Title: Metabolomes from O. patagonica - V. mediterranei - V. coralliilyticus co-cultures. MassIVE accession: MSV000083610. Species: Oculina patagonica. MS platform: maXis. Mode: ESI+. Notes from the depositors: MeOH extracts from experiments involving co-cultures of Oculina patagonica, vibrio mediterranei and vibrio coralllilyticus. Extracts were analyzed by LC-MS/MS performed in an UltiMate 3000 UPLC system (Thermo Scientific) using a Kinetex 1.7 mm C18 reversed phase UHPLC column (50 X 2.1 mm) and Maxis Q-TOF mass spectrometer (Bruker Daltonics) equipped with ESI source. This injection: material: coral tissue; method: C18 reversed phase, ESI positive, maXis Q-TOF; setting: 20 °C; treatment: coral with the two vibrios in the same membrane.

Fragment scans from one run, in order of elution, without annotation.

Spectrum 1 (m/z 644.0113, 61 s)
199.0882 <1719>  218.1195 <1312>  243.1174 <1719>  314.1838 <776>  371.9679 <943>  372.0278 <1627>  386.2634 <1035>  423.9475 <1294>  449.1233 <1035>  475.4023 <2107>  527.0652 <1312>  535.0777 <1608>  551.0775 <1017>  582.0330 <1053>  598.7084 <1646>  602.0189 <1775>  603.1752 <629>  623.0253 <1387>  637.9763 <1165>  640.2705 <998>  642.2589 <1091>  644.0089 <10000>

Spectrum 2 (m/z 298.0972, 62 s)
125.1068 <1135>  127.0842 <1185>  130.9978 <1235>  136.0601 <10000>  144.0462 <1620>  188.1194 <1152>  209.0989 <1636>  239.1103 <1085>  244.2908 <518>  247.0369 <1920>  254.1449 <1169>

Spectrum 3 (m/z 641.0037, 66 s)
310.0691 <2062>  343.1437 <1921>  353.9439 <1666>  398.1520 <1526>  470.2404 <1724>  477.9921 <1215>  492.8929 <2203>  509.0256 <1440>  516.1445 <3220>  540.0289 <2345>  541.0075 <1554>  542.2242 <2373>  568.6772 <2457>  602.0314 <10000>  603.0142 <1752>  604.2974 <1187>  622.0317 <1299>  625.3418 <1440>  635.0590 <932>

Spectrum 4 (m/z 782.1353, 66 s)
144.0820 <10000>  145.0880 <1578>  161.1158 <664>  162.1105 <579>  198.8522 <414>  327.0972 <433>  396.9638 <609>  502.9905 <762>  529.1999 <427>  541.1245 <433>  555.1968 <481>  569.0996 <427>  622.0300 <3821>  651.1563 <469>  654.2336 <585>  680.8347 <445>  692.3483 <421>

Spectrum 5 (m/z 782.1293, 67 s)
144.0814 <10000>  145.0836 <806>  161.1083 <2438>  622.0284 <3132>  622.0880 <400>

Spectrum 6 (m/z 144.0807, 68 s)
98.9883 <681>  103.0533 <681>  115.0558 <5952>  115.9881 <1213>  116.0605 <831>  117.0654 <3896>  118.0706 <1035>  127.0497 <1635>  128.0554 <654>  129.0562 <1322>  132.0482 <1172>  142.0581 <1335>  144.0828 <10000>

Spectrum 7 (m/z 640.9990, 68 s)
232.9698 <2200>  247.9018 <3240>  277.1243 <2920>  280.8806 <1520>  281.9682 <3201>  335.2072 <1680>  360.9608 <2480>  386.9121 <2480>  398.0374 <1801>  432.8643 <2080>  464.8699 <3040>  518.0168 <1639>  521.7250 <2759>  541.9764 <1240>  559.2054 <3921>  602.0107 <10000>  602.1678 <2400>  603.0284 <1560>  605.7899 <2881>  622.1985 <2040>  639.2663 <2159>  640.9977 <2360>

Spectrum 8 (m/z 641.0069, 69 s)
214.1238 <2330>  251.1466 <4514>  260.0297 <4126>  279.0945 <3542>  309.9951 <4028>  328.1744 <3010>  331.1714 <3591>  360.8887 <2427>  376.0027 <2233>  518.0048 <1893>  521.9413 <3108>  522.1816 <2427>  531.1642 <2573>  544.9063 <4175>  602.0126 <10000>  603.0255 <3010>  604.0392 <2330>  605.8262 <2524>  616.0947 <2671>  617.9562 <3738>  619.9543 <3787>  622.0170 <3447>

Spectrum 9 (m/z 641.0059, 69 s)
203.1059 <2347>  275.1570 <1576>  317.2239 <2186>  342.9780 <2122>  370.9781 <1897>  382.1806 <3345>  396.0961 <1736>  448.8948 <2090>  460.8869 <1287>  467.1242 <1865>  480.2402 <2798>  518.0123 <2412>  527.1093 <1222>  540.0022 <1543>  543.7830 <1447>  569.1254 <1736>  569.5986 <2347>  582.0401 <2605>  602.0258 <10000>  602.8698 <2347>  619.2455 <1993>  622.0196 <1350>

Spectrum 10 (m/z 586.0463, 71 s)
182.9703 <1021>  199.1503 <1329>  216.1055 <1406>  223.1575 <1772>  238.1207 <1908>  249.9794 <1329>  289.9245 <1696>  301.1534 <1368>  329.1035 <1812>  372.0870 <1445>  443.1544 <790>  449.0523 <1368>  475.9145 <713>  476.0021 <2292>  478.0116 <1599>  485.2084 <1060>  495.9992 <1368>  501.6124 <1194>  504.8881 <1387>  542.2101 <1792>  558.0192 <10000>  563.7657 <1753>

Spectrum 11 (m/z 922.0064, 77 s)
218.9062 <1237>  250.0857 <1147>  271.1041 <1219>  301.1356 <1183>  439.1077 <1255>  448.9678 <1990>  540.4774 <1488>  577.0722 <1201>  592.1877 <1326>  620.9158 <1685>  644.0162 <2097>  650.1043 <1416>  662.9313 <1147>  683.0864 <1237>  701.3311 <1129>  728.4095 <1147>  786.3876 <1309>  793.6628 <1542>  795.2426 <1290>  798.2949 <1237>  847.0135 <1255>  922.0099 <10000>

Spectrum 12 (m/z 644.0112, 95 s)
175.0407 <1004>  203.0543 <572>  237.0826 <826>  268.9989 <1055>  305.0947 <712>  315.1295 <826>  423.6937 <991>  433.9797 <559>  455.0604 <851>  458.1382 <813>  469.9084 <521>  483.1193 <953>  514.9088 <1232>  519.9966 <864>  533.1579 <1118>  579.9437 <534>  599.9535 <699>  602.0234 <3862>  603.0186 <1677>  637.9901 <966>  639.9083 <864>  644.0096 <10000>
